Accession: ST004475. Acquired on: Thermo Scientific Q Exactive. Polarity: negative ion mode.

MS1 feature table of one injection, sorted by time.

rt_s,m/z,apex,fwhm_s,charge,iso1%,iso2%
935,319.140,3.5e4,10,-,-,-
935,166.015,3.5e4,42,-,-,-
935,168.103,3.5e4,5,-,-,-
935,166.087,3.5e4,6,-,-,-
935,315.145,3.5e4,8,-,-,-
935,165.997,3.4e4,5,-,-,-
935,221.067,3.3e4,18,-,-,-
935,202.072,3.2e4,6,-,-,-
935,156.067,3.2e4,20,-,-,-
935,227.165,3.0e4,7,-,-,-
935,215.165,2.9e4,5,-,-,-
935,235.182,2.9e4,2,-,-,-
935,317.161,2.9e4,6,-,-,-
935,232.993,2.9e4,8,-,-,-
935,299.150,2.8e4,8,-,-,-
935,229.108,2.8e4,12,-,-,-
936,92.975,2.2e5,3,-,-,-
936,130.061,2.0e5,6,-,-,-
936,105.017,1.4e5,2,-,-,-
936,137.036,1.4e5,3,-,-,-
936,100.004,1.3e5,3,-,-,-
936,106.041,1.1e5,7,-,-,-
936,127.015,9.0e4,4,-,-,-
936,114.020,7.7e4,23,-,-,-
936,140.977,6.9e4,7,-,-,-
936,121.073,6.5e4,2,-,-,-
936,196.073,6.1e4,3,-,-,-
936,303.145,5.4e4,4,-,-,-
936,145.098,4.1e4,13,-,-,-
936,141.067,3.8e4,4,-,-,-
936,112.052,3.6e4,6,-,-,-
936,140.035,3.5e4,4,-,-,-
936,239.129,3.5e4,5,-,-,-
936,178.884,3.4e4,5,-,-,-
936,170.082,3.3e4,12,-,-,-
936,113.036,3.0e4,16,-,-,-
936,150.067,3.0e4,16,-,-,-
936,292.924,1.0e5,7,-,-,-
936,242.080,4.3e4,7,-,-,-
936,191.106,3.7e4,11,-,-,-
936,168.043,3.2e4,7,-,-,-
936,334.880,3.1e4,7,-,-,-
937,254.913,3.2e5,9,-,-,-
937,236.903,6.8e4,10,-,-,-
937,314.880,5.9e4,7,-,-,-
937,158.925,4.1e4,8,-,-,-
938,174.937,2.8e4,12,-,-,-
938,78.936,7.6e4,8,-,-,-
939,190.935,6.5e4,18,-,-,-
939,356.862,3.1e4,12,-,-,-
939,98.956,2.7e4,138,-,-,-
939,102.056,1.4e5,17,-,-,-
939,330.902,3.1e4,11,-,-,-
939,358.887,3.0e4,17,-,-,-
939,121.041,3.0e4,12,-,-,-
941,173.957,2.9e4,5,-,-,-
942,280.910,4.4e4,51,-,-,-
942,176.944,3.5e4,77,-,-,-
942,155.063,6.4e4,7,-,-,-
944,224.166,8.5e4,3,-,-,-
945,276.895,3.3e4,46,-,-,-
946,252.924,1.6e5,135,-,-,-
946,154.940,6.8e4,14,-,-,-
946,94.951,4.1e4,12,-,-,-
947,236.988,3.0e4,84,-,-,-
947,220.073,2.8e4,37,-,-,-
948,175.946,5.7e4,100,-,-,-
948,78.981,3.9e4,9,-,-,-
949,173.957,4.9e4,10,-,-,-
950,337.041,2.8e4,55,-,-,-
951,95.011,3.9e4,7,-,-,-
952,346.260,8.5e4,6,-,-,-
952,352.213,6.2e4,2,-,-,-
952,138.067,5.7e4,4,-,-,-
952,132.057,4.3e4,4,-,-,-
952,152.083,3.5e4,6,-,-,-
952,168.078,2.8e4,13,-,-,-
952,190.936,3.9e4,7,-,-,-
952,78.937,3.6e4,7,-,-,-
953,96.939,1.1e5,11,-,-,-
953,140.964,1.0e5,11,-,-,-
953,271.228,8.2e4,2,-,-,-
953,154.940,7.7e4,12,-,-,-
953,137.061,6.3e4,3,-,-,-
953,94.951,4.6e4,7,-,-,-
953,380.869,3.4e4,93,-,-,-
954,191.106,3.1e4,7,-,-,-
955,200.943,9.8e4,133,-,-,-
955,199.947,2.8e4,71,-,-,-
955,293.997,1.2e5,65,-,-,-
956,97.000,1.2e5,22,-,-,-
956,141.071,1.0e5,18,-,-,-
956,372.971,3.6e4,116,-,-,-
956,191.104,3.6e4,31,-,-,-
956,78.981,3.3e4,13,-,-,-
957,98.974,5.8e4,4,-,-,-
957,278.921,5.2e4,76,-,-,-
957,198.983,3.9e4,82,-,-,-
958,152.986,2.8e4,130,-,-,-
958,190.935,3.8e4,18,-,-,-
959,124.052,1.5e5,6,-,-,-
959,154.939,7.4e4,14,-,-,-
959,130.051,6.9e4,2,-,-,-
959,118.051,6.6e4,7,-,-,-
959,144.067,4.6e4,6,-,-,-
960,191.113,3.4e4,14,-,-,-
960,125.055,3.2e4,4,-,-,-
960,140.963,9.8e4,17,-,-,-
961,157.006,1.0e5,50,-,-,-
961,269.212,9.9e4,4,-,-,-
961,105.017,9.5e4,7,-,-,-
961,122.035,7.5e4,4,-,-,-
961,121.073,7.4e4,3,-,-,-
961,120.987,6.7e4,6,-,-,-
961,271.228,5.8e4,5,-,-,-
961,301.217,4.9e4,13,-,-,-
961,123.035,4.6e4,4,-,-,-
961,104.021,4.4e4,10,-,-,-
961,201.150,2.8e4,4,-,-,-
961,155.064,8.0e4,15,-,-,-
961,92.035,5.7e4,6,-,-,-
966,140.964,1.0e5,6,-,-,-
966,94.951,5.5e4,13,-,-,-
966,96.939,9.4e4,12,-,-,-
967,97.000,9.1e4,10,-,-,-
970,141.070,1.0e5,7,-,-,-
973,96.939,8.9e4,12,-,-,-
974,165.078,4.8e4,4,-,-,-
974,138.067,3.5e4,3,-,-,-
976,97.001,8.3e4,15,-,-,-
976,155.063,8.1e4,12,-,-,-
976,95.011,5.3e4,15,-,-,-
977,154.939,7.4e4,4,-,-,-
978,190.935,3.1e4,23,-,-,-
979,140.963,9.2e4,3,-,-,-
979,96.939,8.2e4,4,-,-,-
982,190.936,3.0e4,21,-,-,-
983,191.105,2.9e4,11,-,-,-
984,115.004,2.9e4,12,-,-,-
984,118.051,3.1e4,5,-,-,-
987,76.970,1.7e5,52,-,-,-
993,140.963,9.4e4,6,-,-,-
993,96.939,7.6e4,6,-,-,-
994,120.038,9.0e4,7,-,-,-
997,118.051,4.5e4,6,-,-,-
997,83.001,2.8e4,20,-,-,-
1000,76.970,2.0e5,25,-,-,-
1000,97.000,7.7e4,10,-,-,-
1002,157.006,9.7e4,17,-,-,-
1003,155.064,7.3e4,11,-,-,-
1003,191.106,2.8e4,5,-,-,-
1005,155.063,8.6e4,15,-,-,-
1006,97.000,7.8e4,7,-,-,-
1006,141.071,1.1e5,22,-,-,-
1006,92.035,7.3e4,5,-,-,-
1006,118.051,5.0e4,6,-,-,-
1006,77.015,4.9e4,7,-,-,-
1006,141.030,2.8e4,25,-,-,-
1008,155.083,2.8e4,10,-,-,-
1008,346.260,4.9e4,4,-,-,-
1008,138.067,2.8e4,5,-,-,-
1010,135.045,9.6e4,11,-,-,-
1010,97.000,7.6e4,18,-,-,-
1010,194.993,3.1e4,52,-,-,-
1013,124.052,1.7e5,4,-,-,-
1013,269.212,1.0e5,3,-,-,-
1013,165.078,4.8e4,4,-,-,-
1013,99.047,4.1e4,3,-,-,-
1014,155.063,9.0e4,18,-,-,-
1016,154.940,8.3e4,2,-,-,-
1016,94.951,6.5e4,2,-,-,-
1018,140.963,1.0e5,25,-,-,-
1018,96.939,7.4e4,25,-,-,-
1018,190.935,2.9e4,47,-,-,-
1018,165.041,2.8e4,37,-,-,-
1020,124.052,2.8e5,2,-,-,-
1020,130.061,2.5e5,2,-,-,-
1020,269.212,1.5e5,2,-,-,-
1020,136.040,1.1e5,3,-,-,-
1020,271.228,1.0e5,3,-,-,-
1020,213.150,9.5e4,2,-,-,-
1020,144.046,9.4e4,2,-,-,-
1020,224.166,9.3e4,2,-,-,-
1020,124.040,9.3e4,2,-,-,-
1020,150.056,8.9e4,3,-,-,-
1020,165.078,8.8e4,2,-,-,-
1020,297.244,8.3e4,2,-,-,-
1020,99.047,7.4e4,2,-,-,-
1020,151.051,7.4e4,3,-,-,-
1020,125.036,7.3e4,2,-,-,-
1020,199.134,7.1e4,2,-,-,-
1020,159.103,6.7e4,3,-,-,-
1020,132.057,6.6e4,2,-,-,-
1020,118.030,6.6e4,2,-,-,-
1020,165.067,6.5e4,2,-,-,-
1020,303.233,6.2e4,2,-,-,-
1020,346.260,6.0e4,3,-,-,-
1020,137.072,5.9e4,2,-,-,-
1020,138.067,5.8e4,3,-,-,-
1020,191.113,5.7e4,4,-,-,-
1020,164.072,5.7e4,2,-,-,-
1020,144.067,5.6e4,2,-,-,-
1020,137.061,5.6e4,3,-,-,-
1020,153.067,5.4e4,2,-,-,-
1020,235.182,5.0e4,3,-,-,-
1020,167.083,4.6e4,2,-,-,-
1020,158.082,4.5e4,5,-,-,-
1020,215.052,4.5e4,3,-,-,-
1020,128.045,4.4e4,5,-,-,-
1020,107.036,4.4e4,2,-,-,-
1020,109.030,4.3e4,2,-,-,-
1020,150.067,4.3e4,2,-,-,-
1020,127.051,3.8e4,3,-,-,-
1020,92.025,3.4e4,7,-,-,-
1020,141.067,3.3e4,4,-,-,-
1020,152.047,3.3e4,2,-,-,-
1020,257.140,3.1e4,4,-,-,-
1020,112.051,3.0e4,3,-,-,-
1020,202.072,2.9e4,7,-,-,-
1021,92.035,5.9e4,3,-,-,-
1021,118.051,3.7e4,5,-,-,-
1021,77.015,3.3e4,4,-,-,-
1022,94.951,6.7e4,23,-,-,-
1026,120.987,3.6e4,49,-,-,-
1028,95.010,6.3e4,10,-,-,-
1029,124.052,2.6e5,2,1,14,-
1029,94.030,2.0e5,2,-,-,-
1029,123.057,1.7e5,3,-,-,-
1029,269.212,1.4e5,2,-,-,-
1029,124.041,1.2e5,2,-,-,-
1029,165.078,1.2e5,2,-,-,-
1029,108.046,1.2e5,2,-,-,-
1029,138.067,1.0e5,2,-,-,-
1029,132.057,9.8e4,2,-,-,-
1029,99.047,9.7e4,2,-,-,-
1029,185.072,9.6e4,4,-,-,-
1029,97.041,8.8e4,3,-,-,-
1029,151.061,8.8e4,88,-,-,-
1029,271.228,8.4e4,2,-,-,-
1029,111.057,8.4e4,2,-,-,-
1029,346.260,8.2e4,3,-,-,-
1029,297.244,8.0e4,2,-,-,-
1029,137.072,7.5e4,2,-,-,-
1029,125.036,7.3e4,2,-,-,-
1029,165.067,7.2e4,2,-,-,-
1029,299.202,6.2e4,3,-,-,-
1029,150.067,5.5e4,6,-,-,-
1029,153.067,5.5e4,3,-,-,-
1029,139.051,5.4e4,2,-,-,-
1029,152.083,4.6e4,3,-,-,-
1029,167.083,4.6e4,2,-,-,-
1029,112.051,4.6e4,3,-,-,-
1029,221.067,4.5e4,2,-,-,-
1029,166.062,4.5e4,7,-,-,-
1029,155.083,4.4e4,4,-,-,-
1029,141.067,4.4e4,3,-,-,-
1029,235.182,4.1e4,2,-,-,-
1029,196.073,3.9e4,3,-,-,-
1029,168.078,3.8e4,4,-,-,-
1029,148.063,3.7e4,8,-,-,-
1029,197.093,3.5e4,13,-,-,-
1029,254.115,3.4e4,4,-,-,-
1029,138.056,3.1e4,4,-,-,-
1029,115.051,3.0e4,7,-,-,-
1036,154.940,9.8e4,12,-,-,-
1037,120.038,1.6e5,4,-,-,-
1037,120.988,7.9e4,2,-,-,-
1037,122.035,7.1e4,4,-,-,-
1037,137.061,6.3e4,3,-,-,-
1037,84.009,5.6e4,8,-,-,-
1037,391.021,3.2e4,6,-,-,-
1038,98.025,1.9e5,2,-,-,-
1038,116.035,1.0e5,4,-,-,-
1038,92.035,8.7e4,2,-,-,-
1038,130.051,6.2e4,6,-,-,-
1038,118.051,5.6e4,5,-,-,-
1038,77.015,5.5e4,8,-,-,-
1038,180.088,4.8e4,5,-,-,-
1038,76.012,3.5e4,4,-,-,-
1038,89.051,2.9e4,9,-,-,-
1041,157.006,1.2e5,37,-,-,-
1043,124.052,2.5e5,2,-,-,-
1043,269.212,1.4e5,2,-,-,-
1043,140.964,9.5e4,4,-,-,-
1043,297.244,8.8e4,9,-,-,-
1043,271.228,8.0e4,2,-,-,-
1043,173.118,7.1e4,2,-,-,-
1043,224.166,6.7e4,9,-,-,-
1043,96.939,6.3e4,5,-,-,-
1043,144.067,5.6e4,2,-,-,-
1043,164.072,5.5e4,12,-,-,-
1043,158.082,5.1e4,7,-,-,-
1043,125.055,5.0e4,9,-,-,-
1043,187.134,3.8e4,10,-,-,-
1043,201.150,3.5e4,9,-,-,-
1043,172.098,3.4e4,9,-,-,-
1043,227.165,2.9e4,10,-,-,-
1043,155.046,2.9e4,9,-,-,-
1043,94.951,5.8e4,6,-,-,-
1044,236.953,2.7e5,76,-,-,-
1044,272.883,2.7e5,44,-,-,-
1044,192.911,1.8e5,105,-,-,-
1044,157.006,1.1e5,18,-,-,-
1044,127.948,4.0e4,139,-,-,-
1044,115.921,3.2e4,22,-,-,-
1044,121.073,3.1e4,6,-,-,-
1045,141.071,1.0e5,6,-,-,-
1045,155.064,9.0e4,6,-,-,-
1045,97.000,7.0e4,12,-,-,-
1045,196.905,6.7e4,21,-,-,-
1045,95.010,6.5e4,12,-,-,-
1045,273.883,5.6e4,33,-,-,-
1046,95.976,1.1e5,141,-,-,-
1046,314.931,3.9e4,42,-,-,-
1046,115.004,3.4e4,71,-,-,-
1047,140.963,1.0e5,6,-,-,-
1047,154.940,9.1e4,10,-,-,-
1047,96.939,6.9e4,7,-,-,-
1048,196.903,8.5e4,76,-,-,-
1049,94.951,6.8e4,6,-,-,-
1049,194.818,3.5e4,16,-,-,-
1051,122.035,3.3e4,7,-,-,-
1053,288.950,3.7e4,119,-,-,-
1054,210.932,4.6e4,54,-,-,-
1055,141.071,9.6e4,6,-,-,-
1055,121.073,3.1e4,24,-,-,-
1055,165.078,3.0e4,11,-,-,-
1055,254.115,2.8e4,4,-,-,-
1055,194.993,2.8e4,18,-,-,-
1055,153.067,2.8e4,9,-,-,-
1056,234.914,1.1e5,133,-,-,-
1056,138.971,7.6e4,140,-,-,-
1056,97.000,6.5e4,6,-,-,-
1057,247.990,3.6e4,59,-,-,-
1057,140.964,9.3e4,12,-,-,-
1057,96.939,6.6e4,14,-,-,-
1057,300.870,2.9e4,61,-,-,-
1058,313.931,2.1e5,47,-,-,-
1059,173.957,1.4e5,64,-,-,-
1059,141.070,7.0e4,4,-,-,-
1059,97.000,4.6e4,6,-,-,-
1059,237.958,3.4e4,50,-,-,-
1060,278.001,1.1e5,78,-,-,-
1062,124.052,2.2e5,2,-,-,-
1062,269.212,1.1e5,2,-,-,-
1062,297.244,7.9e4,2,-,-,-
1062,224.166,6.5e4,4,-,-,-
1062,271.228,6.2e4,3,-,-,-
1062,144.067,4.9e4,2,-,-,-
1062,158.082,4.3e4,4,-,-,-
1062,166.062,2.8e4,12,-,-,-
1064,76.970,2.4e5,50,-,-,-
1064,237.950,1.2e5,52,-,-,-
1064,213.964,5.1e4,137,-,-,-
1064,165.041,3.1e4,18,-,-,-
1064,233.979,2.8e4,71,-,-,-
1065,208.935,1.2e5,63,-,-,-
1066,157.006,1.4e5,11,-,-,-
1067,173.957,1.9e5,35,-,-,-
1067,166.984,1.6e5,168,-,-,-
1067,174.955,1.2e5,76,-,-,-
1067,232.925,5.8e4,91,-,-,-
1068,141.071,8.2e4,11,-,-,-
1070,120.987,3.1e4,29,-,-,-
1071,200.023,4.0e4,77,-,-,-
1072,92.035,5.8e4,2,-,-,-
1072,157.976,4.7e4,87,-,-,-
1072,77.015,3.8e4,10,-,-,-
1072,118.051,3.4e4,12,-,-,-
1072,140.986,3.2e4,53,-,-,-
1072,83.001,3.2e4,38,-,-,-
1072,197.012,3.0e4,7,-,-,-
1072,130.957,2.9e4,91,-,-,-
1072,459.327,2.1e5,8,1,32,6
1073,94.951,9.5e4,12,-,-,-
1073,519.348,6.8e4,8,1,38,-
1073,232.979,2.7e5,89,-,-,-
1073,136.991,2.0e5,207,-,-,-
1073,157.006,1.2e5,3,-,-,-
1074,155.064,1.0e5,10,-,-,-
1074,522.322,5.4e4,8,1,45,-
1074,300.968,3.5e4,60,-,-,-
1075,196.994,1.5e5,51,-,-,-
1075,94.951,9.9e4,9,-,-,-
1075,156.944,4.4e4,61,-,-,-
1075,156.005,2.1e5,191,-,-,-
1076,336.899,1.1e5,44,-,-,-
1077,157.006,1.3e5,2,-,-,-
1077,155.947,6.2e4,55,-,-,-
1077,335.902,2.8e4,33,-,-,-
1078,76.970,3.2e5,95,-,-,-
1078,227.005,5.0e4,144,-,-,-
1078,96.977,2.3e5,51,-,-,-
1080,337.898,2.9e4,29,-,-,-
1081,379.909,2.9e4,70,-,-,-
1082,380.905,5.1e4,83,-,-,-
1082,96.985,6.3e4,38,-,-,-
1083,155.063,1.0e5,11,-,-,-
1083,95.010,9.5e4,8,-,-,-
1083,141.071,7.0e4,4,-,-,-
